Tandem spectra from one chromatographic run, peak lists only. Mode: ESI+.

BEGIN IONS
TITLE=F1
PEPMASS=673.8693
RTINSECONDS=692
158.986 30
200.974 100
218.936 13
226.976 69
265.989 54
274.165 15
281.139 22
294.974 16
303.020 14
334.997 20
336.960 42
350.904 15
379.947 17
392.183 14
405.213 14
422.935 15
423.935 18
430.950 14
430.973 18
439.195 14
469.995 14
488.894 17
576.877 14
582.993 14
606.577 13
634.935 15
670.619 16
671.444 13
END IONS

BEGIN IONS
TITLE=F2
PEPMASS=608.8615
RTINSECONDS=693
158.967 24
160.978 24
185.988 14
200.952 88
226.950 100
243.943 16
255.984 22
265.957 27
268.943 14
269.948 15
294.943 15
321.196 15
336.103 18
336.929 69
337.188 18
337.933 21
362.923 24
401.939 15
404.915 51
405.029 15
430.906 21
446.882 14
447.908 27
456.922 16
470.939 15
472.900 14
497.409 17
583.894 17
END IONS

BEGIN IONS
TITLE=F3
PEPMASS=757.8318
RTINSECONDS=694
129.990 11
216.913 10
226.953 100
256.960 12
265.961 21
311.929 13
325.067 12
336.930 10
352.905 20
362.924 34
393.298 10
405.915 17
416.953 10
430.910 18
431.009 10
431.921 13
474.947 10
540.891 11
541.891 9
608.874 10
687.518 10
712.390 10
713.379 17
714.391 29
715.469 10
734.821 10
755.453 10
755.690 13
END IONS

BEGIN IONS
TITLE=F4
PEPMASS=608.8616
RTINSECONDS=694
106.949 8
123.943 9
129.987 8
132.989 9
135.000 11
158.970 10
197.978 16
200.956 100
201.957 9
226.958 56
239.960 17
265.969 15
266.974 10
269.123 10
269.949 8
270.986 10
284.294 12
294.180 8
294.949 9
296.064 11
333.280 10
336.945 9
346.974 8
385.185 8
402.858 8
467.330 9
571.372 12
606.417 8
END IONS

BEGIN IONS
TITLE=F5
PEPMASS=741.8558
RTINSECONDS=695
150.130 17
158.965 55
200.961 43
226.955 97
242.929 16
265.970 100
270.997 16
310.913 16
333.956 15
336.933 33
362.935 61
364.955 16
374.322 18
380.228 14
381.292 14
385.235 20
396.219 14
402.942 18
404.923 34
430.918 42
430.988 14
446.907 20
447.922 14
469.938 21
472.880 21
472.908 20
536.959 18
540.896 16
END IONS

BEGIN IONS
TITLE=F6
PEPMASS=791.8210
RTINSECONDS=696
158.974 11
159.975 13
198.968 11
226.968 100
265.980 24
293.202 15
294.956 12
310.942 12
362.350 11
362.951 30
401.964 20
404.939 13
430.936 47
430.972 14
446.921 12
448.921 14
498.939 12
500.149 13
505.138 12
566.917 15
673.959 14
693.998 13
709.425 19
709.461 14
711.431 12
746.911 14
750.988 13
770.918 12
END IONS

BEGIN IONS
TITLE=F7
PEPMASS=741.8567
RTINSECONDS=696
154.109 16
175.966 20
200.968 43
218.946 23
226.966 100
242.942 23
243.967 14
265.981 89
294.959 28
317.948 14
337.012 16
362.955 35
362.998 16
388.311 16
401.965 27
404.936 32
405.936 13
423.206 15
430.950 27
434.922 16
437.231 16
456.897 17
470.966 13
472.943 14
583.925 13
651.921 13
653.185 14
738.544 15
END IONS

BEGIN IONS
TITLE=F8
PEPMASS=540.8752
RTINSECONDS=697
130.006 15
131.008 12
133.002 14
148.021 15
158.978 20
159.980 15
197.098 14
200.975 100
201.976 23
226.977 23
233.139 11
243.972 14
263.197 12
265.994 57
267.996 13
268.999 13
271.005 15
277.195 16
293.258 12
311.958 12
336.971 34
337.973 12
362.977 22
402.011 12
406.999 14
430.972 13
447.964 13
538.009 12
END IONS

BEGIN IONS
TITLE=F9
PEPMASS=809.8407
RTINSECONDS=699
136.035 14
150.155 19
158.992 12
167.164 12
177.038 16
226.989 100
233.148 14
242.960 12
266.009 20
294.982 14
335.014 12
336.990 36
352.960 12
362.980 27
402.003 40
404.979 19
406.004 18
430.985 17
433.034 13
470.006 30
472.978 22
498.981 20
515.984 15
540.975 18
541.086 14
566.984 15
626.944 14
668.497 15
END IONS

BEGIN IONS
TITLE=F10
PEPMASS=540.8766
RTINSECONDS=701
130.008 11
158.990 27
175.069 10
184.914 10
198.001 15
200.984 100
201.988 14
202.982 13
207.146 14
226.983 24
227.980 10
240.009 12
241.046 11
243.988 11
254.317 17
263.169 14
266.001 12
268.984 10
269.007 10
271.018 12
277.226 14
281.147 11
293.212 14
297.144 11
538.405 16
538.468 10
538.677 12
539.320 11
END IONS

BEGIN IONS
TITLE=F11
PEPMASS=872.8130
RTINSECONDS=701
158.981 32
226.972 100
227.978 17
310.939 19
311.962 17
358.935 21
362.962 75
379.217 16
401.964 18
430.948 60
431.960 38
432.985 20
461.010 15
498.898 15
498.954 35
537.987 17
566.945 19
599.064 17
601.595 17
634.924 74
635.931 23
673.950 15
702.922 28
705.958 19
735.315 15
770.925 26
838.942 24
870.836 15
END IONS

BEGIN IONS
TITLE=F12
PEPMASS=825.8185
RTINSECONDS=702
90.987 14
135.013 13
158.979 40
159.982 17
216.944 17
226.973 100
227.981 13
265.983 26
271.004 17
336.948 13
352.929 39
362.962 32
404.932 14
413.913 15
420.929 30
430.952 63
434.946 13
469.372 16
474.977 19
485.971 14
492.411 14
514.416 14
540.939 14
556.928 14
566.951 25
577.980 14
605.957 24
651.941 13
END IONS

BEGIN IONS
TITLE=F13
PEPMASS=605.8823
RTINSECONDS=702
129.997 10
135.012 12
135.064 10
136.021 12
158.978 47
200.971 100
201.970 14
221.995 10
226.970 45
239.975 11
242.947 10
249.153 19
265.987 35
268.008 11
294.954 14
308.984 15
325.262 14
336.961 27
362.962 13
375.980 14
404.256 14
447.791 11
447.976 11
465.568 11
497.237 11
539.423 11
542.910 11
602.889 11
END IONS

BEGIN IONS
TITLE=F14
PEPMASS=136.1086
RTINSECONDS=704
48.963 5
79.060 8
92.049 8
93.078 5
95.081 7
102.045 6
104.056 5
105.061 9
106.069 34
108.087 10
118.073 9
119.078 7
120.086 55
121.093 100
122.098 18
123.101 5
124.081 7
133.094 6
134.102 21
END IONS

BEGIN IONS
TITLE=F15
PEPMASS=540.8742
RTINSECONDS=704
107.976 15
129.996 32
135.009 32
153.068 17
158.973 53
173.078 14
175.965 21
200.961 100
206.968 10
226.962 36
241.245 12
243.951 15
250.127 10
265.981 31
267.071 10
270.988 30
277.156 15
301.239 15
321.193 12
339.231 15
356.258 10
366.922 20
371.189 23
404.998 12
413.307 18
538.360 13
538.609 14
539.374 23
END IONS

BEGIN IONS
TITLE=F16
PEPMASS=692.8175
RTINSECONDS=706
158.986 20
216.956 15
218.959 15
226.986 100
230.962 13
242.956 15
266.006 27
276.997 18
284.942 12
285.986 12
287.000 13
336.977 35
352.950 19
354.952 14
361.321 15
362.978 26
363.056 12
378.977 14
401.987 15
420.949 16
441.104 16
472.973 15
498.204 15
509.027 12
542.994 16
547.935 14
611.967 17
653.567 16
END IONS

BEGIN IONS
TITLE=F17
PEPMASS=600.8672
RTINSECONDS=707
157.957 7
158.992 17
200.988 5
226.991 100
231.133 7
243.979 5
277.257 6
326.945 7
337.981 5
362.991 29
363.992 7
364.985 5
401.061 6
404.989 7
430.988 44
432.004 9
433.078 7
434.782 5
440.933 5
448.986 5
498.997 12
502.971 5
504.963 7
519.949 6
563.174 6
566.400 6
566.997 13
598.538 5
END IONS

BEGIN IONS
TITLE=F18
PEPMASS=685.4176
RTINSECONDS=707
90.989 23
150.153 20
158.991 19
159.997 25
226.994 100
242.988 28
249.205 26
256.016 22
266.012 39
286.958 19
294.988 22
311.333 21
326.330 22
326.959 34
352.972 22
362.993 32
391.064 32
402.006 23
404.995 26
459.963 22
475.233 21
489.994 17
498.987 20
519.386 20
530.944 18
665.613 18
670.990 21
683.540 19
END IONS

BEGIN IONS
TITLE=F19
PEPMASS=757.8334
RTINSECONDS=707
158.988 38
200.992 23
217.135 20
226.990 100
256.994 18
264.165 23
266.006 25
295.002 19
352.942 26
362.992 21
393.377 23
404.969 20
430.989 31
472.982 42
474.994 20
485.221 18
486.999 17
488.962 31
499.988 23
502.981 19
537.999 19
605.957 18
608.963 35
609.962 18
634.960 30
703.057 18
703.996 18
754.978 20
END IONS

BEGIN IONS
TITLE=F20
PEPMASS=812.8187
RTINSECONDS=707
135.128 7
150.153 100
151.158 29
158.997 6
216.956 6
226.991 25
242.971 11
269.014 7
294.984 7
337.988 7
343.237 6
352.952 6
362.984 9
381.013 7
402.017 7
404.986 11
430.991 8
472.982 13
475.011 8
498.981 16
514.964 8
538.010 13
540.974 14
575.288 8
605.997 7
608.990 18
676.977 7
771.977 8
END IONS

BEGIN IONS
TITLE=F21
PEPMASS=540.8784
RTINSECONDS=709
130.001 18
130.025 12
131.005 13
133.001 14
135.014 21
158.981 10
174.953 13
197.997 17
200.973 100
207.046 13
218.978 8
226.976 31
227.006 17
229.218 6
243.966 20
246.935 14
264.138 9
265.992 17
266.167 6
268.872 10
336.964 16
366.940 7
383.179 9
470.233 18
475.305 19
531.886 12
538.701 11
539.348 9
END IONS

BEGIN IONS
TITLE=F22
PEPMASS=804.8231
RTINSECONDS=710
138.104 15
158.969 40
226.963 100
227.965 30
284.922 12
294.945 30
362.940 61
422.892 14
430.930 29
431.915 18
431.944 14
441.339 16
450.307 14
455.950 13
461.906 13
498.930 23
499.006 16
527.943 15
545.138 12
566.910 13
605.907 17
634.902 14
669.214 12
670.154 12
702.894 33
703.882 19
770.880 16
770.912 25
END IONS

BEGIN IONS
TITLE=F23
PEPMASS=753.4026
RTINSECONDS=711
158.965 15
184.066 5
191.052 5
226.948 13
227.946 5
265.970 5
294.931 6
337.918 6
354.896 5
401.919 5
420.898 7
430.900 9
498.902 5
537.909 4
551.159 5
621.475 5
684.394 5
685.418 100
685.515 7
685.592 5
686.254 5
686.423 48
687.427 16
688.418 5
709.369 6
710.329 4
710.372 11
711.358 6
END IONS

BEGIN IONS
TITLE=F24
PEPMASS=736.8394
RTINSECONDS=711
158.962 33
218.920 9
226.948 100
227.957 10
242.920 11
265.950 16
294.929 22
322.967 10
362.914 61
381.276 11
396.884 11
430.904 76
432.061 11
432.897 16
446.888 9
464.883 16
476.880 10
490.919 13
498.891 17
566.878 20
570.861 11
601.183 9
624.839 9
634.839 25
635.846 10
636.887 11
702.842 11
702.855 15
END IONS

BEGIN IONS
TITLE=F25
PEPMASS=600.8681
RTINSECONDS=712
158.960 20
200.945 10
226.947 100
227.947 8
259.996 12
264.916 10
265.963 9
288.877 7
296.939 7
326.891 9
327.032 7
336.903 10
362.914 47
363.920 16
394.884 6
395.046 9
395.881 6
404.941 9
430.906 52
433.962 9
462.855 7
465.205 6
475.030 7
498.895 11
499.898 8
504.854 8
566.761 9
566.882 8
END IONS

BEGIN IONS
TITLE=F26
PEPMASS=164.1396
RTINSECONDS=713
107.065 14
108.070 11
120.071 41
121.077 20
122.088 21
132.070 19
134.084 85
135.092 100
136.095 34
136.126 9
139.123 5
148.098 51
149.105 52
150.099 12
END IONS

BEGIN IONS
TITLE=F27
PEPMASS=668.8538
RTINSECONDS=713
158.947 41
159.952 13
226.932 100
227.935 19
228.929 11
242.896 13
268.940 9
294.913 37
295.903 11
302.958 9
358.074 10
362.897 47
363.892 10
364.900 9
399.029 11
404.882 10
410.822 10
430.871 62
462.821 10
480.340 10
498.861 37
516.333 11
553.260 10
566.833 15
609.315 10
609.365 13
634.824 35
667.351 9
END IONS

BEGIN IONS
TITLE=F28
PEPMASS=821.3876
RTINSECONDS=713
125.010 11
156.125 13
157.084 14
158.949 26
161.090 13
164.127 12
200.945 12
218.906 14
226.930 64
242.915 13
265.935 16
301.194 11
362.898 28
395.859 13
397.198 15
404.882 12
430.876 21
467.198 13
469.890 16
472.861 14
490.834 12
634.876 12
685.371 100
685.458 17
686.372 64
688.390 14
744.763 11
797.685 12
END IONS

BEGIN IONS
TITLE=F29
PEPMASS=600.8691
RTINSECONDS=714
158.938 9
159.944 7
160.940 8
219.106 6
226.215 5
226.918 100
227.920 15
263.087 6
264.884 6
294.893 6
295.903 5
329.119 6
329.856 7
354.834 6
362.106 5
362.867 31
363.860 7
364.864 6
397.174 5
428.837 5
430.844 51
431.847 5
472.819 6
498.825 12
571.106 5
578.042 7
597.805 5
599.324 6
END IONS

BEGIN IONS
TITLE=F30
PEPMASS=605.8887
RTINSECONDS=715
129.968 13
134.986 13
158.937 18
197.948 12
200.175 10
200.922 69
226.916 29
233.976 11
242.877 12
249.113 10
265.920 100
268.912 12
287.167 15
295.072 10
301.164 11
335.026 8
336.871 16
352.839 11
362.870 18
402.972 17
405.921 12
416.868 14
430.852 14
432.339 11
506.766 10
534.273 13
544.454 12
603.228 11
END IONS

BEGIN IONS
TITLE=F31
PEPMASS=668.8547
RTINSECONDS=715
136.082 8
158.932 33
173.050 11
226.903 100
227.908 12
265.905 10
278.089 8
289.080 10
294.870 16
294.895 9
306.085 9
336.851 8
362.846 59
378.118 11
430.817 48
431.817 19
463.796 13
498.805 23
500.782 13
502.776 11
532.018 9
560.404 8
566.766 33
570.726 9
582.716 8
584.755 9
622.951 10
634.731 17
END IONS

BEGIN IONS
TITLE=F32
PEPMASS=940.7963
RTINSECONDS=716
226.902 100
277.082 18
277.111 17
279.036 15
279.072 20
310.947 14
329.083 18
362.842 68
430.822 40
431.824 30
498.793 34
537.797 20
566.752 14
583.749 18
605.746 13
634.751 21
702.714 15
734.680 14
741.708 13
770.677 33
770.743 18
771.672 19
801.625 14
803.869 16
804.795 13
839.704 13
871.586 17
896.600 14
END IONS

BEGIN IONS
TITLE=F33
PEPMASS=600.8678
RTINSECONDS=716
90.960 9
106.928 8
158.931 21
200.908 8
226.903 100
230.960 7
294.880 8
295.887 8
326.827 8
327.936 11
329.176 8
330.174 8
352.850 7
362.845 53
363.850 19
384.112 8
423.186 7
430.817 63
431.829 7
461.938 8
463.064 7
470.812 9
498.800 20
499.795 7
532.312 8
566.755 12
566.848 7
568.764 7
END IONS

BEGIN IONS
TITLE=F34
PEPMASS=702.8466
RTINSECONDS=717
158.917 16
226.887 100
294.852 15
362.822 33
363.830 5
430.790 12
498.756 4
END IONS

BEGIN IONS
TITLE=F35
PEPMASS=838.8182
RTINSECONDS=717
158.919 16
173.026 10
226.887 32
227.893 4
259.844 5
294.856 19
314.011 4
362.821 79
363.823 9
430.791 100
431.792 5
498.759 26
566.723 12
574.975 4
634.690 14
702.662 5
770.632 5
END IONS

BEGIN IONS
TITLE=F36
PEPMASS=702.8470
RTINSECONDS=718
158.923 12
226.894 100
227.898 11
294.863 12
362.835 28
430.806 20
431.817 4
END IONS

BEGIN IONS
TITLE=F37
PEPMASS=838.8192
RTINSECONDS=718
158.924 7
173.031 6
226.894 70
226.942 5
227.891 5
294.862 8
295.881 4
362.836 81
363.833 6
430.803 100
431.810 16
432.807 8
498.776 30
499.776 9
566.744 14
634.719 9
770.648 8
END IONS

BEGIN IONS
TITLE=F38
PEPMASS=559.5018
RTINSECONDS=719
140.928 28
158.924 71
162.899 33
174.990 23
200.901 29
216.864 36
216.884 51
218.857 35
226.893 100
285.043 26
298.834 36
336.838 27
348.895 25
352.749 32
352.824 25
357.071 35
362.836 27
368.823 19
420.769 27
421.084 30
502.872 24
516.402 29
524.733 23
540.754 25
557.278 18
557.315 22
557.353 16
557.959 29
END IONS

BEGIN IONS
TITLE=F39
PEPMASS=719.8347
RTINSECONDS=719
129.957 14
135.015 16
150.087 13
158.924 22
198.901 15
216.873 16
216.896 15
217.078 14
226.893 100
242.865 16
243.877 56
294.872 23
309.917 20
311.847 32
362.840 65
378.806 26
379.817 17
379.900 15
401.828 24
430.806 47
446.771 14
469.792 16
469.844 15
515.760 15
599.710 15
705.302 15
717.365 18
717.408 17
END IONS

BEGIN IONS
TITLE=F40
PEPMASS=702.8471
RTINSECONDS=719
158.944 12
226.926 100
294.904 9
362.884 22
430.864 8
END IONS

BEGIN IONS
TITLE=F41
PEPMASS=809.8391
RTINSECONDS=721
129.988 13
150.130 83
158.966 37
200.954 13
226.956 100
227.961 17
265.967 47
266.969 16
276.953 15
294.947 14
331.096 14
336.928 34
362.933 34
379.928 23
383.374 15
401.949 39
430.922 45
469.931 20
471.189 13
472.918 35
498.919 14
534.003 14
539.300 18
559.927 15
562.534 16
566.932 15
634.850 18
807.610 22
END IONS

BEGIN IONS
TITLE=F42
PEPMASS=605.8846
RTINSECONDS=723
106.966 10
130.003 12
135.016 10
137.855 11
158.989 18
159.991 7
198.007 17
200.983 100
201.987 8
226.988 50
230.966 10
237.183 10
242.959 12
243.974 9
249.194 8
255.154 8
257.947 9
266.003 33
267.005 10
293.084 7
307.211 9
329.145 8
336.975 13
388.949 7
545.441 8
570.964 8
603.454 9
603.606 8
END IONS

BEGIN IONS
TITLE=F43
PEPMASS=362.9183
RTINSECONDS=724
90.992 10
122.096 4
133.011 6
149.171 7
158.993 100
203.038 6
207.180 12
226.029 5
226.995 8
227.995 8
229.094 6
230.093 7
232.111 6
233.104 4
234.165 4
242.099 4
251.201 5
295.169 7
305.273 6
306.272 5
329.228 6
345.236 4
361.196 5
END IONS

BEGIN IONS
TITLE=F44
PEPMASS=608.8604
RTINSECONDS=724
158.993 18
175.997 20
200.991 65
224.145 18
226.994 100
227.999 30
242.974 21
264.955 17
266.009 53
267.018 19
268.987 19
271.023 19
293.193 17
305.214 16
335.279 17
336.989 60
339.003 16
362.991 22
393.366 22
402.002 16
404.994 32
430.988 30
433.000 17
446.977 16
541.454 19
570.970 18
606.587 18
607.239 17
END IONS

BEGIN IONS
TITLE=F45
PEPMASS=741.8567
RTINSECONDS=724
158.993 39
193.122 12
200.989 39
226.995 100
227.992 13
228.992 16
238.756 12
242.969 16
243.983 15
249.148 14
249.202 17
264.985 15
266.012 45
291.141 15
295.007 14
336.993 56
337.996 12
363.001 31
376.011 13
378.977 12
402.013 26
405.005 31
431.000 42
472.999 18
489.396 12
499.007 16
515.977 14
582.963 15
END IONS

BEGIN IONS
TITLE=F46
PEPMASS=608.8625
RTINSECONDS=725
90.987 15
135.018 14
158.982 22
200.974 78
207.830 20
226.977 49
227.986 15
242.943 13
265.989 26
271.008 21
293.246 19
294.973 12
311.975 14
316.225 13
336.966 100
362.968 23
371.927 13
403.988 21
404.959 47
430.963 22
433.963 13
446.941 19
447.951 13
469.984 14
475.000 24
475.924 14
571.321 13
588.904 16
END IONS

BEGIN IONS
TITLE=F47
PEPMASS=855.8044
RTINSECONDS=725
158.985 32
226.977 100
242.952 15
252.111 16
266.991 18
295.972 15
311.964 21
333.999 17
352.930 15
362.968 30
420.070 18
430.962 31
431.962 18
443.971 17
446.938 46
447.961 75
469.943 19
487.030 16
514.948 17
515.014 20
541.943 16
564.534 19
566.956 16
582.945 17
583.921 15
624.925 24
734.888 15
791.636 15
END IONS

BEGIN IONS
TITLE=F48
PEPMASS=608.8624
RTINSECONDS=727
129.989 11
135.010 10
158.970 11
197.981 9
200.959 100
216.942 9
226.959 62
233.070 9
241.027 10
242.931 11
243.955 19
249.172 8
265.979 21
267.007 9
268.973 9
276.135 9
277.161 7
294.949 7
294.976 8
309.147 8
311.950 11
334.997 9
336.931 18
366.920 8
378.928 14
408.914 8
446.913 9
553.520 8
END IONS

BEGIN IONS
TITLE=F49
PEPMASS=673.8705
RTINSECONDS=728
129.995 14
189.055 9
197.980 9
200.953 49
216.914 11
226.952 100
227.958 12
239.967 12
244.959 8
265.964 55
266.962 9
271.114 12
301.088 8
302.218 9
310.905 9
336.924 48
362.931 8
401.938 10
404.911 9
437.235 9
446.872 7
447.966 9
450.958 10
469.913 8
472.934 10
515.889 7
546.424 9
558.535 10
END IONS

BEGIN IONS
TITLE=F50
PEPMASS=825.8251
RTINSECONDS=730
158.962 17
200.956 14
226.956 100
336.923 17
362.927 29
404.921 11
420.894 26
424.413 13
430.917 29
437.194 14
485.907 11
486.912 14
488.867 20
498.907 19
513.983 12
556.851 16
560.871 14
566.890 18
567.906 15
608.883 20
621.891 11
624.837 11
624.870 14
635.885 13
676.862 13
685.414 14
731.828 16
814.856 14
END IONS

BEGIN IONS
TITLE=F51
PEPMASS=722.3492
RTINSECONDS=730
158.963 35
226.953 100
227.958 21
242.923 22
270.980 22
292.997 22
311.938 19
362.931 64
379.913 41
401.941 47
404.933 22
412.918 26
430.918 65
430.986 20
431.916 19
434.941 19
447.908 46
498.897 22
540.903 22
566.862 20
566.911 30
608.880 23
609.909 18
634.893 23
676.853 18
676.911 19
685.436 37
702.875 21
END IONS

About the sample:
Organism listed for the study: Scleractinia
MS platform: maXis
Study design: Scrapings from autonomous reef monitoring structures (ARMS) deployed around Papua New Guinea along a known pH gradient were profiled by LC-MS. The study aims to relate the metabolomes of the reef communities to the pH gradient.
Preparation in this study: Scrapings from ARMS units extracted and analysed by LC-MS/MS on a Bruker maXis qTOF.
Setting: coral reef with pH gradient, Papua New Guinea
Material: ARMS unit scrapings
Method: maXis qTOF LC-MS
Data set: Papua New Guinea pH gradient ARMS
Keywords: marine, coral, ARMS
